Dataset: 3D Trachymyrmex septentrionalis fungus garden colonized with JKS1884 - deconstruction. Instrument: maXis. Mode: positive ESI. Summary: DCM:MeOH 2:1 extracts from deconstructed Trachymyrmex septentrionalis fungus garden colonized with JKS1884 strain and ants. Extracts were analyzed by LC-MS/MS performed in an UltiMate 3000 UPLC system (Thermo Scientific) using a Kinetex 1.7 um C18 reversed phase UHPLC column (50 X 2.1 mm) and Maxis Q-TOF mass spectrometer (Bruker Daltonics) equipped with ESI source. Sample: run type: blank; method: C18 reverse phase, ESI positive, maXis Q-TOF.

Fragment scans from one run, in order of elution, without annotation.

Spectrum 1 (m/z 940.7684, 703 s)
937.7429[41]
936.7370[47]
919.7275[22]
918.7274[27]
848.6564[26]
810.6243[28]
809.6226[100]
808.6216[91]
807.6423[88]
806.6373[38]

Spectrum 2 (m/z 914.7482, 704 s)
914.7465[24]
896.7376[11]
895.7387[16]
826.6589[14]
825.6633[24]
785.6134[11]
784.6072[32]
783.6056[100]
782.5961[53]
781.6215[21]

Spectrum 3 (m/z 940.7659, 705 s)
938.7422[22]
937.7386[33]
936.7233[35]
824.6450[24]
810.6302[41]
809.6277[100]
808.6269[98]
807.6411[80]
806.6375[37]
696.5213[30]

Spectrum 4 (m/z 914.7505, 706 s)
914.7479[30]
896.7401[15]
895.7339[10]
826.6670[19]
825.6567[23]
785.6218[13]
784.6156[44]
783.6055[100]
782.6016[47]
781.6251[12]

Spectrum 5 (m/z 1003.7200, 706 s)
936.7267[22]
935.7175[45]
808.6047[28]
807.6185[81]
806.6291[41]
805.6246[23]
655.4932[32]
339.1898[25]
327.2266[100]
325.2126[70]

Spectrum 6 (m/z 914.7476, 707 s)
914.7565[26]
895.7202[16]
826.6602[20]
825.6577[29]
785.6199[13]
784.6136[71]
783.6101[100]
782.6002[36]
781.6071[19]
207.0998[14]

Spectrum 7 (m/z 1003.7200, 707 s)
936.7316[28]
935.7261[28]
808.6117[41]
807.6142[100]
806.6424[52]
653.4727[31]
339.1879[30]
328.2297[22]
327.2275[58]
325.2113[68]

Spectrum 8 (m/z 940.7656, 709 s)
937.7371[22]
851.6749[13]
811.6365[14]
810.6249[51]
809.6185[100]
808.6127[68]
807.6370[29]
807.6060[29]
696.5209[13]
207.0991[18]

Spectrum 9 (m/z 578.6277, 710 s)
576.6429[22]
536.5862[8]
338.3814[11]
324.3538[16]
301.3214[16]
300.3238[100]
296.3229[11]
271.3117[8]
270.3224[12]
268.2990[9]

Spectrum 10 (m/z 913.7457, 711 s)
913.7402[32]
896.7458[11]
895.7308[11]
825.6571[20]
785.6213[12]
784.6158[36]
783.6108[100]
782.5977[35]
781.5989[27]
501.3414[11]

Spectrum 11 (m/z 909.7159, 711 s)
909.7183[16]
821.6313[10]
784.6146[23]
783.6080[56]
782.5983[46]
781.5945[100]
780.5883[9]
525.3530[8]
501.3611[9]
207.1036[9]

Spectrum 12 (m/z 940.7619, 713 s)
940.7639[19]
937.7536[11]
936.7366[11]
852.6801[13]
851.6774[15]
811.6439[14]
810.6308[47]
809.6259[100]
808.6204[25]
527.3754[13]

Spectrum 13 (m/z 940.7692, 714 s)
940.7601[20]
937.7375[17]
936.7434[18]
851.6611[26]
811.6281[19]
810.6324[48]
809.6259[100]
808.6179[67]
807.6248[19]
207.1011[25]

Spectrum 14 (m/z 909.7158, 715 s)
909.7129[12]
784.6320[5]
783.6069[22]
782.5984[51]
781.5936[100]
780.5825[4]
597.4806[4]
525.3522[7]
501.3535[6]
207.0999[6]

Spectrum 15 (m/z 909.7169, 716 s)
909.7169[8]
784.6071[3]
783.6047[19]
782.5999[51]
781.5966[100]
780.5852[3]
597.4854[4]
525.3531[10]
501.3531[6]
207.0990[7]

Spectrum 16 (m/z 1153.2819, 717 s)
1153.2930[100]
1151.2954[53]
445.1103[12]
373.0948[12]
371.1024[11]
361.0259[15]
356.0738[19]
355.0690[18]
301.0652[15]
299.0626[11]

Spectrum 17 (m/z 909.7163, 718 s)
909.7167[8]
783.6013[18]
782.5977[54]
781.5961[100]
780.5812[4]
597.4873[3]
526.3529[3]
525.3564[7]
501.3513[6]
207.1002[7]

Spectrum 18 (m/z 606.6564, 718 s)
606.6565[100]
604.6686[6]
356.3820[5]
352.3889[5]
328.3564[13]
324.3329[3]
323.3309[12]
296.3340[4]
268.2724[4]
267.2705[7]

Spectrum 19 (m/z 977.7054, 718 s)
909.7165[18]
906.7571[15]
783.5996[21]
782.6016[48]
781.5961[100]
629.4786[25]
375.2476[13]
325.2164[34]
301.2113[36]
217.0801[14]

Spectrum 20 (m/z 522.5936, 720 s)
522.5944[100]
520.5800[4]
329.3580[4]
328.3545[7]
296.3287[5]
284.3316[3]
270.3146[9]
269.3069[2]
268.2994[4]
267.2656[3]

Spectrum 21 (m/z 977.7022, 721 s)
910.7103[22]
909.7172[35]
905.7482[16]
783.6134[23]
782.6018[62]
781.5948[100]
653.4735[28]
325.2091[27]
301.2132[57]
207.0994[16]

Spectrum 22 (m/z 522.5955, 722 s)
522.5932[100]
520.5768[9]
328.3570[10]
296.3269[5]
284.3283[4]
282.3172[3]
270.3164[7]
268.2979[4]
267.2626[4]
239.2373[5]

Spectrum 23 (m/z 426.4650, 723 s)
426.4661[12]
357.3877[38]
356.3870[99]
339.3883[11]
338.3772[29]
301.3306[9]
300.3224[42]
282.3147[16]
273.2984[18]
272.2931[100]

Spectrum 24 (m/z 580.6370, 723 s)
580.6360[82]
578.6468[100]
328.3574[5]
324.3645[9]
301.3249[17]
300.3230[62]
296.3277[8]
295.3044[6]
284.3298[8]
282.3167[9]

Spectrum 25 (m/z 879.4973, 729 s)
879.4979[29]
623.2558[4]
601.5186[4]
575.5004[3]
461.1926[3]
304.9992[6]
287.9919[6]
286.9900[100]
283.0180[21]
164.0042[2]

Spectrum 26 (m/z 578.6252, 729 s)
578.6298[100]
576.6365[11]
575.4996[6]
562.6297[7]
326.3836[12]
300.3255[30]
296.3372[8]
295.2988[10]
270.3190[6]
268.2978[7]

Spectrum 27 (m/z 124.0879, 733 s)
124.0885[100]
122.1030[4]
110.0738[4]
107.0614[23]
98.0775[3]

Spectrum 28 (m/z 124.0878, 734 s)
124.0888[100]
108.0653[7]
107.0616[14]

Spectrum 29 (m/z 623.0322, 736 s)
623.0324[79]
620.7040[15]
558.0125[34]
540.0070[100]
477.9883[54]
475.9940[22]
455.9918[14]
415.9685[15]
393.9737[25]
226.9498[14]

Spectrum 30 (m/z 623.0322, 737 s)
623.0317[100]
558.0186[33]
541.0037[14]
540.0059[96]
477.9856[52]
475.9940[25]
455.9865[15]
413.9748[21]
393.9721[26]
331.9547[14]

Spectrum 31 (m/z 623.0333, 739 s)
623.0339[99]
558.0214[36]
540.0068[100]
477.9899[37]
475.9960[21]
455.9880[22]
415.9716[18]
413.9769[13]
393.9706[21]
331.9535[14]

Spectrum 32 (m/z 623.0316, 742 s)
623.0316[91]
558.0145[30]
540.0065[100]
477.9906[44]
475.9949[27]
455.9895[23]
415.9714[14]
413.9756[12]
393.9700[23]
331.9529[18]

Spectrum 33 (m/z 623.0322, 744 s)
623.0317[97]
558.0136[30]
540.0052[100]
477.9889[46]
475.9941[23]
455.9865[15]
415.9696[20]
413.9737[13]
393.9696[19]
331.9545[12]

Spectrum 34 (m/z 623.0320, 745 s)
623.0312[94]
558.0181[33]
540.0059[100]
477.9887[39]
475.9921[19]
455.9887[16]
413.9762[15]
393.9671[22]
351.9600[12]
331.9524[13]

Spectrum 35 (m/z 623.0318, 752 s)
623.0320[89]
558.0148[35]
541.0093[11]
540.0048[100]
477.9893[39]
475.9922[23]
455.9886[16]
415.9717[14]
413.9768[16]
393.9688[22]

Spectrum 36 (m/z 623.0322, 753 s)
623.0329[79]
558.0168[33]
541.0099[12]
540.0057[100]
477.9886[43]
475.9930[23]
455.9870[19]
415.9725[12]
413.9772[14]
393.9689[23]

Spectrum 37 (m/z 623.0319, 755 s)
623.0314[100]
558.0170[39]
541.0099[13]
540.0051[100]
477.9888[40]
475.9935[25]
455.9883[21]
415.9736[13]
413.9768[17]
393.9699[19]

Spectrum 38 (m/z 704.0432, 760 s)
685.9836[8]
645.0180[27]
644.0154[100]
622.0338[7]
602.0302[14]
574.8525[6]
431.3977[8]
250.9198[6]
228.9395[6]
188.9184[5]

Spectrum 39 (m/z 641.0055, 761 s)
640.9961[28]
622.0174[15]
602.9749[10]
602.9452[11]
602.0259[100]
541.4861[14]
532.6850[10]
519.5482[11]
518.0068[15]
486.9301[12]

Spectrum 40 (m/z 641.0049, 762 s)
641.0030[10]
624.6887[8]
622.0297[32]
604.0218[10]
602.0206[100]
543.0528[8]
540.0011[17]
530.6835[8]
518.0048[8]
415.9595[8]

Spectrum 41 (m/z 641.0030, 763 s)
641.0079[26]
603.0351[16]
602.0273[100]
550.0177[9]
517.2244[8]
478.7906[11]
468.1670[8]
460.8599[8]
416.9821[8]
183.0328[9]

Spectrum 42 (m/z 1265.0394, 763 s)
925.0781[5]
922.7953[4]
912.6304[5]
851.9209[4]
775.4365[4]
645.0107[21]
644.0141[100]
622.0842[4]
622.0247[14]
396.8599[4]

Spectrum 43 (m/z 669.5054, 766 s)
641.0048[6]
638.9868[6]
623.0325[10]
622.0324[100]
603.0258[10]
602.0247[18]
540.0032[7]
482.8583[4]
359.0261[7]
356.0636[5]

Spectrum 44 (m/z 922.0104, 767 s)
922.0182[100]
751.1309[8]
723.0903[7]
622.0385[22]
602.0188[9]
402.8887[6]
400.4857[6]
396.0798[9]
384.9913[6]
299.1938[6]

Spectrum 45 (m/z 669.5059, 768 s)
641.0146[12]
624.0231[8]
623.0237[18]
622.0300[100]
602.0291[44]
539.9974[11]
481.2864[6]
479.1642[7]
223.0676[5]
125.0649[6]

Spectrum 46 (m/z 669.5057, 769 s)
641.5107[8]
641.0148[10]
624.0330[7]
623.0405[19]
622.0265[100]
603.0329[9]
602.0275[26]
582.0128[12]
540.0055[14]
287.9573[7]

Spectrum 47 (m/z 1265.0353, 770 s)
907.9308[4]
901.8136[3]
890.2781[3]
843.2429[3]
645.0096[20]
644.0135[100]
643.9272[6]
623.0232[7]
622.0295[15]
602.1688[3]

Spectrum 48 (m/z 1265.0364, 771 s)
916.8726[3]
871.3746[3]
833.9426[4]
811.2684[3]
756.4806[4]
645.0114[16]
644.0137[100]
643.9012[5]
623.0363[4]
622.0312[12]

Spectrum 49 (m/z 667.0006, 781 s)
656.7296[3]
647.9922[5]
639.4745[4]
623.0370[22]
622.0269[100]
602.0283[17]
576.7520[4]
540.0024[11]
388.1468[3]
239.0983[4]

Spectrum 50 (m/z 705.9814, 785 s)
705.9841[26]
657.9683[10]
645.0097[14]
644.0089[100]
622.0029[7]
602.0248[32]
601.9559[6]
582.0145[14]
250.0264[8]
201.9970[5]

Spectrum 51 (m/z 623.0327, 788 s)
623.0320[98]
558.0164[32]
540.0059[100]
477.9884[41]
475.9943[25]
455.9876[22]
415.9711[14]
413.9766[13]
393.9716[23]
331.9534[12]

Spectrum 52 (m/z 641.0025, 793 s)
640.9983[8]
620.9612[8]
619.9619[9]
603.0267[29]
602.0206[100]
582.0085[8]
581.9799[8]
540.0021[8]
455.9804[10]
445.0909[8]

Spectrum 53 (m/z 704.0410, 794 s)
685.9724[11]
657.8222[6]
645.0120[16]
644.0091[100]
622.0146[6]
602.0292[34]
585.3069[7]
540.9659[8]
518.0076[6]
219.0288[7]

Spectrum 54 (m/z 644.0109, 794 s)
644.0100[100]
639.9648[9]
603.0306[9]
602.0218[96]
582.0231[10]
562.0175[10]
540.0009[9]
520.0056[11]
517.9902[8]
510.8177[8]

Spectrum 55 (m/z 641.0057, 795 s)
641.0012[12]
603.0260[26]
602.0237[100]
539.9956[14]
518.9999[7]
455.9873[7]
351.9667[7]
249.9680[7]
248.9698[8]
217.0385[7]

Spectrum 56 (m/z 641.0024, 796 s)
640.9961[9]
637.9466[7]
622.0514[8]
603.0421[17]
602.0209[100]
582.0167[12]
539.9927[6]
455.0906[7]
300.9202[6]
137.1337[6]

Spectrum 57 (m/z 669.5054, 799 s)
640.9251[8]
623.0252[17]
622.0271[100]
602.0486[13]
602.0147[18]
554.9232[5]
540.0047[11]
375.0838[6]
300.0641[5]
208.2499[6]

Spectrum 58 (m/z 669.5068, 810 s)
641.0060[12]
624.0439[8]
623.0236[24]
622.0302[100]
621.9678[12]
602.0207[16]
388.2077[8]
360.0274[7]
359.0353[8]
268.9236[6]

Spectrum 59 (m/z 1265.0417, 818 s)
729.9626[3]
685.0359[3]
645.0294[13]
644.9984[10]
644.0151[100]
458.8215[4]
321.1923[3]

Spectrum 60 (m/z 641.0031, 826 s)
603.0195[34]
602.0286[100]
582.0441[8]
563.0547[8]
541.0118[8]
540.0028[9]
498.0207[8]
494.1302[9]
474.3438[8]
288.9356[8]

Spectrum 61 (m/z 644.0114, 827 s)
644.0072[100]
641.0156[10]
638.0325[6]
603.0294[18]
602.0189[60]
582.0387[9]
455.9865[10]
428.2897[8]
387.2345[7]
316.9512[9]

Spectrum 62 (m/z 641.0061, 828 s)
641.0065[25]
603.0099[14]
602.0259[100]
579.3206[11]
552.2513[11]
540.0294[10]
522.0024[13]
455.9871[14]
353.9634[10]
304.9268[10]

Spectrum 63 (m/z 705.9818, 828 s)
685.9679[14]
677.9952[6]
645.0161[24]
644.0101[100]
639.9787[8]
622.0320[9]
604.6205[7]
602.0165[54]
542.0077[7]
168.0034[7]

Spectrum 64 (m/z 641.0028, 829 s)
640.9940[15]
603.0266[11]
602.0281[100]
582.0112[24]
517.9959[10]
403.8174[8]
355.1880[10]
338.1969[8]
266.9153[9]
246.9836[7]

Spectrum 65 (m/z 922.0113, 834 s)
922.0139[100]
583.4764[5]
562.1951[5]
521.4048[4]
292.9154[4]
291.0023[4]
